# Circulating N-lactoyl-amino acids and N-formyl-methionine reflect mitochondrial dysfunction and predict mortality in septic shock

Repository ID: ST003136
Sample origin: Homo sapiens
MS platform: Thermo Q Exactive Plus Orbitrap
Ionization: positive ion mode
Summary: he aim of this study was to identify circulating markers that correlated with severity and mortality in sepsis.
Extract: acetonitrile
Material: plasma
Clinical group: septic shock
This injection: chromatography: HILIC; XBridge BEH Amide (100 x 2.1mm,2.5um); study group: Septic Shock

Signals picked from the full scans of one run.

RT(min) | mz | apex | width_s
1.64 | 197.128 | 1.8e5 | 8
1.64 | 844.653 | 1.8e5 | 9
1.64 | 167.107 | 1.5e5 | 9
1.64 | 603.534 | 1.4e5 | 6
1.64 | 796.524 | 1.1e5 | 7
1.66 | 394.295 | 4.3e5 | 6
1.66 | 302.150 | 2.1e5 | 23
1.66 | 575.372 | 1.9e5 | 4
1.66 | 408.310 | 1.8e5 | 6
1.68 | 130.086 | 9.1e5 | 12
1.68 | 589.302 | 7.5e5 | 6
1.68 | 169.108 | 6.5e5 | 11
1.68 | 480.344 | 6.4e5 | 6
1.68 | 330.246 | 5.8e5 | 5
1.68 | 179.128 | 4.5e5 | 13
1.68 | 156.102 | 4.2e5 | 13
1.68 | 550.387 | 2.8e5 | 6
1.68 | 303.170 | 2.7e5 | 5
1.68 | 199.001 | 2.5e5 | 54
1.68 | 158.117 | 2.0e5 | 9
1.68 | 356.124 | 1.8e5 | 26
1.68 | 128.107 | 1.1e5 | 18
1.70 | 80.049 | 8.8e5 | 12
1.70 | 358.295 | 7.4e5 | 5
1.70 | 392.278 | 7.3e5 | 5
1.70 | 300.134 | 6.7e5 | 26
1.70 | 568.339 | 6.5e5 | 5
1.70 | 808.486 | 3.5e5 | 4
1.70 | 605.236 | 3.2e5 | 6
1.70 | 570.355 | 2.7e5 | 5
1.70 | 328.230 | 2.7e5 | 4
1.70 | 271.242 | 2.2e5 | 5
1.70 | 548.372 | 2.1e5 | 4
1.70 | 442.161 | 1.6e5 | 27
1.70 | 479.275 | 1.5e5 | 4
1.70 | 587.287 | 1.1e5 | 30
1.72 | 356.279 | 8.8e5 | 6
1.72 | 546.355 | 8.0e5 | 5
1.72 | 510.393 | 2.1e5 | 5
1.72 | 447.310 | 1.3e5 | 11
1.72 | 161.117 | 6.2e4 | 7
1.72 | 369.351 | 5.9e4 | 8
1.74 | 302.215 | 1.1e6 | 6
1.74 | 510.355 | 1.0e6 | 6
1.74 | 508.376 | 8.3e5 | 6
1.74 | 366.264 | 5.2e5 | 5
1.74 | 542.323 | 2.9e5 | 6
1.74 | 438.297 | 2.2e5 | 5
1.74 | 104.107 | 1.6e5 | 13
1.74 | 444.369 | 1.3e5 | 5
1.74 | 412.305 | 1.2e5 | 6
1.76 | 518.320 | 9.8e5 | 6
1.76 | 80.049 | 8.1e5 | 60
1.76 | 780.455 | 5.0e5 | 6
1.76 | 442.352 | 5.0e5 | 5
1.76 | 526.292 | 3.2e5 | 5
1.76 | 554.393 | 3.2e5 | 6
1.76 | 184.060 | 2.6e5 | 10
1.76 | 508.340 | 2.0e5 | 5
1.76 | 132.102 | 2.0e5 | 12
1.76 | 534.295 | 1.8e5 | 5
1.76 | 74.060 | 1.4e5 | 94
1.76 | 848.769 | 1.4e5 | 36
1.76 | 200.997 | 1.1e5 | 29
1.76 | 598.266 | 1.1e5 | 10
1.76 | 243.134 | 5.9e4 | 45
1.76 | 191.081 | 5.1e4 | 11
1.78 | 482.324 | 8.8e5 | 7
1.78 | 416.316 | 5.7e5 | 6
1.78 | 502.292 | 2.9e5 | 6
1.78 | 154.086 | 2.7e5 | 12
1.78 | 874.785 | 2.6e5 | 38
1.78 | 440.337 | 1.7e5 | 5
1.78 | 201.044 | 1.6e5 | 11
1.78 | 337.142 | 9.8e4 | 49
1.78 | 873.772 | 9.7e4 | 13
1.78 | 127.050 | 8.4e4 | 10
1.78 | 129.066 | 7.6e4 | 11
1.78 | 898.785 | 7.5e4 | 8
1.78 | 228.232 | 4.5e4 | 87
1.80 | 482.360 | 6.8e5 | 6
1.80 | 480.308 | 5.7e5 | 6
1.80 | 195.113 | 3.9e5 | 11
1.80 | 416.337 | 2.2e5 | 6
1.80 | 192.105 | 1.4e5 | 12
1.80 | 347.124 | 5.5e4 | 7
1.80 | 498.288 | 5.5e4 | 6
1.82 | 425.345 | 2.9e5 | 6
1.82 | 214.144 | 1.9e5 | 12
1.82 | 146.060 | 1.7e5 | 13
1.82 | 97.040 | 1.6e5 | 12
1.82 | 526.358 | 1.1e5 | 7
1.82 | 900.800 | 1.0e5 | 29
1.82 | 124.076 | 9.5e4 | 15
1.82 | 249.097 | 8.9e4 | 14
1.82 | 102.055 | 8.6e4 | 12
1.82 | 849.773 | 8.5e4 | 35
1.82 | 124.051 | 6.5e4 | 7
1.82 | 723.541 | 6.4e4 | 16
1.82 | 169.122 | 5.2e4 | 12
